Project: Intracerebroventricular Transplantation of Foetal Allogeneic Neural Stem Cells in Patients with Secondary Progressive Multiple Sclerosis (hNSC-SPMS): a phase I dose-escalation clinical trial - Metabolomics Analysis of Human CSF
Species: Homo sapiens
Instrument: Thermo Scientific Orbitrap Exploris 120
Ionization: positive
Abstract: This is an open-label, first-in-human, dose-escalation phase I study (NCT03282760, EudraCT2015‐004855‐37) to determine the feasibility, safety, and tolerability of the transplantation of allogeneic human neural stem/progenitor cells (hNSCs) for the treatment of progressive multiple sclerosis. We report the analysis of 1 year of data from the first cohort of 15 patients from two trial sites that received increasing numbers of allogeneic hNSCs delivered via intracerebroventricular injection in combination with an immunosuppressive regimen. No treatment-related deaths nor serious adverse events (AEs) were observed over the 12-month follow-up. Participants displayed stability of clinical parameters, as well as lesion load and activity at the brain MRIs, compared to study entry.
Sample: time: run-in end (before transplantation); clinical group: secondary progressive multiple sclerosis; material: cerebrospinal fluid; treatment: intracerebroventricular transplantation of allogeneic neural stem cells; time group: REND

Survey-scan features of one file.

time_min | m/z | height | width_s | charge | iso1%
2.78 | 308.0256 | 9.2e4 | 4 | - | -
2.78 | 923.1942 | 8.7e4 | 2 | 1 | 60
2.78 | 785.0847 | 7.5e4 | 3 | - | -
2.78 | 67.0416 | 6.6e4 | 8 | - | -
2.78 | 427.2205 | 5.5e4 | 12 | - | -
2.78 | 716.2297 | 5.1e5 | 3 | 1 | 61
2.78 | 247.1666 | 3.0e5 | 11 | - | -
2.78 | 663.4657 | 1.2e5 | 3 | - | -
2.78 | 840.1814 | 5.4e4 | 5 | 1 | 83
2.79 | 721.1852 | 4.1e5 | 3 | 1 | 53
2.79 | 570.4579 | 3.1e5 | 1 | 1 | 44
2.79 | 594.1581 | 1.1e5 | 4 | - | -
2.79 | 635.1484 | 9.5e4 | 11 | - | -
2.79 | 724.1834 | 7.5e4 | 3 | - | -
2.79 | 629.0984 | 6.5e4 | 1 | - | -
2.79 | 540.1242 | 4.8e5 | 1 | 1 | 42
2.79 | 469.3136 | 2.1e5 | 1 | - | -
2.79 | 228.2322 | 9.4e4 | 1 | - | -
2.79 | 131.9037 | 5.4e4 | 2 | - | -
2.79 | 523.0976 | 3.5e5 | 1 | 1 | 38
2.79 | 613.0670 | 6.8e4 | 2 | - | -
2.80 | 135.0029 | 5.7e5 | 1 | - | -
2.80 | 575.4133 | 5.3e5 | 2 | 1 | 32
2.80 | 619.4397 | 2.9e5 | 3 | 1 | 35
2.80 | 818.5682 | 9.0e4 | 4 | - | -
2.80 | 844.6192 | 6.0e4 | 2 | - | -
2.80 | 362.9264 | 8.8e5 | 2 | 1 | 6
2.80 | 486.1467 | 8.1e5 | 1 | 1 | 36
2.80 | 114.0735 | 7.8e5 | 1 | - | -
2.80 | 850.5549 | 7.2e5 | 2 | 1 | 53
2.80 | 430.9138 | 6.3e5 | 2 | - | -
2.80 | 429.0888 | 6.1e5 | 2 | 1 | 27
2.80 | 401.0755 | 5.6e5 | 1 | 1 | 28
2.80 | 294.9390 | 5.4e5 | 2 | - | -
2.80 | 415.0369 | 4.7e5 | 2 | 1 | 28
2.80 | 391.0912 | 4.6e5 | 2 | 1 | 23
2.80 | 876.5708 | 4.0e5 | 2 | 1 | 59
2.80 | 473.1151 | 3.9e5 | 1 | 1 | 27
2.80 | 171.9430 | 3.8e5 | 1 | - | -
2.80 | 357.1472 | 3.7e5 | 1 | 1 | 19
2.80 | 874.5551 | 3.5e5 | 2 | 1 | 54
2.80 | 830.5680 | 3.2e5 | 2 | 1 | 56
2.80 | 467.1243 | 3.2e5 | 1 | 1 | 21
2.80 | 900.5706 | 3.0e5 | 2 | 1 | 52
2.80 | 916.5269 | 2.9e5 | 2 | 1 | 54
2.80 | 270.9777 | 2.8e5 | 1 | - | -
2.80 | 447.1000 | 2.6e5 | 1 | 1 | 24
2.80 | 788.5573 | 2.5e5 | 2 | 1 | 42
2.80 | 766.5740 | 2.5e5 | 2 | 1 | 47
2.80 | 425.1346 | 2.5e5 | 1 | - | -
2.80 | 73.0465 | 2.2e5 | 1 | - | -
2.80 | 498.9014 | 2.1e5 | 2 | - | -
2.80 | 792.5900 | 2.0e5 | 4 | 1 | 59
2.80 | 768.5903 | 1.7e5 | 5 | - | -
2.80 | 814.5732 | 1.6e5 | 2 | 1 | 49
2.80 | 182.9851 | 1.6e5 | 2 | - | -
2.80 | 918.5418 | 1.5e5 | 2 | 1 | 57
2.80 | 216.9227 | 1.5e5 | 2 | - | -
2.80 | 173.9412 | 1.3e5 | 2 | - | -
2.80 | 359.0285 | 1.2e5 | 2 | - | -
2.80 | 553.1004 | 1.1e5 | 2 | 1 | 25
2.80 | 756.5525 | 1.1e5 | 2 | 1 | 45
2.80 | 431.0681 | 1.1e5 | 2 | - | -
2.80 | 833.6513 | 1.1e5 | 3 | - | -
2.80 | 493.1223 | 1.0e5 | 1 | - | -
2.80 | 566.8889 | 9.9e4 | 4 | - | -
2.80 | 835.6670 | 9.6e4 | 2 | 1 | 49
2.80 | 944.5573 | 9.6e4 | 2 | 1 | 56
2.80 | 754.5361 | 8.0e4 | 3 | 1 | 46
2.80 | 80.9479 | 7.2e4 | 2 | - | -
2.80 | 141.9586 | 7.0e4 | 2 | - | -
2.80 | 218.9197 | 7.0e4 | 1 | - | -
2.80 | 753.5883 | 6.8e4 | 2 | - | -
2.80 | 503.1621 | 6.5e4 | 2 | - | -
2.80 | 819.6080 | 6.3e4 | 3 | - | -
2.80 | 768.5526 | 6.2e4 | 3 | - | -
2.80 | 300.0553 | 5.2e4 | 2 | - | -
2.81 | 856.5830 | 2.7e5 | 2 | 1 | 57
2.81 | 816.5886 | 2.7e5 | 2 | 1 | 54
2.81 | 790.5732 | 1.8e5 | 2 | 1 | 54
2.81 | 764.5571 | 1.0e5 | 2 | 1 | 62
2.81 | 382.0446 | 9.8e4 | 3 | - | -
2.81 | 804.5519 | 9.2e4 | 2 | 1 | 59
2.81 | 807.6356 | 9.2e4 | 2 | - | -
2.81 | 942.5426 | 7.6e4 | 2 | - | -
2.81 | 535.1707 | 7.5e4 | 1 | - | -
2.81 | 796.5264 | 5.6e4 | 1 | - | -
2.81 | 352.8977 | 5.4e4 | 7 | - | -
2.81 | 414.1070 | 5.2e4 | 1 | - | -
2.81 | 242.9256 | 5.2e4 | 1 | - | -
2.81 | 338.3418 | 1.8e5 | 3 | - | -
2.81 | 732.5544 | 6.3e4 | 3 | - | -
2.82 | 482.4054 | 4.7e5 | 3 | 1 | 27
2.82 | 83.0605 | 1.1e5 | 2 | - | -
2.82 | 200.1644 | 5.6e4 | 1 | - | -
2.82 | 526.4316 | 3.6e5 | 2 | 1 | 22
2.82 | 505.0870 | 1.8e5 | 2 | 1 | 35
2.82 | 871.1810 | 1.8e5 | 2 | 1 | 59
2.82 | 722.1857 | 1.7e5 | 2 | - | -
2.82 | 770.5685 | 1.4e5 | 3 | - | -
